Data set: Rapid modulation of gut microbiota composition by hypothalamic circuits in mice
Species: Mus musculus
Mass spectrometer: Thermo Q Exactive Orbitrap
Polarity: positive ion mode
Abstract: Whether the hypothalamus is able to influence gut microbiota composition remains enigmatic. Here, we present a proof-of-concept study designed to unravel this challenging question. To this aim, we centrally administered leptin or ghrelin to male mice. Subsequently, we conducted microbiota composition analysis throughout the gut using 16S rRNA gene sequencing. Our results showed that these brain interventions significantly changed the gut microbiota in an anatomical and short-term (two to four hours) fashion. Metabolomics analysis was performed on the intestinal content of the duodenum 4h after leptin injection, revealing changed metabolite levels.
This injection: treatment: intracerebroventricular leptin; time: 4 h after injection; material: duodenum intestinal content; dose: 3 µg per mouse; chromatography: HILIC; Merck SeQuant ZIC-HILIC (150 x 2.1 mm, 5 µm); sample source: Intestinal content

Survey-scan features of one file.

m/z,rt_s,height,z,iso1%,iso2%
104.071,1523,8.5e5,-,-,-
83.058,1523,3.5e5,-,-,-
83.080,1523,1.6e5,-,-,-
224.012,1523,1.5e5,-,-,-
267.962,1523,4.7e4,-,-,-
218.981,1523,4.4e4,-,-,-
663.574,1523,3.1e4,-,-,-
206.102,1523,2.6e4,-,-,-
128.143,1523,2.6e4,-,-,-
522.515,1523,2.6e4,-,-,-
142.097,1523,2.6e4,-,-,-
182.985,1526,1.2e6,-,-,-
79.990,1526,5.2e5,-,-,-
269.107,1526,1.0e5,-,-,-
201.991,1526,8.8e4,-,-,-
506.493,1526,3.0e4,-,-,-
81.025,1529,4.3e4,-,-,-
189.102,1529,3.0e4,-,-,-
83.040,1532,1.4e5,-,-,-
114.072,1532,4.4e4,-,-,-
116.071,1536,1.3e6,-,-,-
104.071,1539,1.1e6,-,-,-
76.039,1539,6.5e5,-,-,-
74.060,1539,5.3e5,-,-,-
152.118,1548,2.8e4,-,-,-
74.060,1555,4.9e5,-,-,-
277.922,1555,8.1e4,-,-,-
85.076,1558,2.7e4,-,-,-
130.159,1561,7.8e5,-,-,-
95.064,1561,4.2e4,-,-,-
214.253,1561,3.6e4,-,-,-
121.084,1561,2.9e4,-,-,-
295.227,1561,2.7e4,-,-,-
137.046,1565,1.4e6,-,-,-
425.337,1565,6.3e4,-,-,-
257.934,1565,4.2e4,-,-,-
214.119,1565,2.6e4,-,-,-
293.896,1568,5.5e4,-,-,-
240.944,1568,5.4e4,-,-,-
252.900,1568,2.8e4,-,-,-
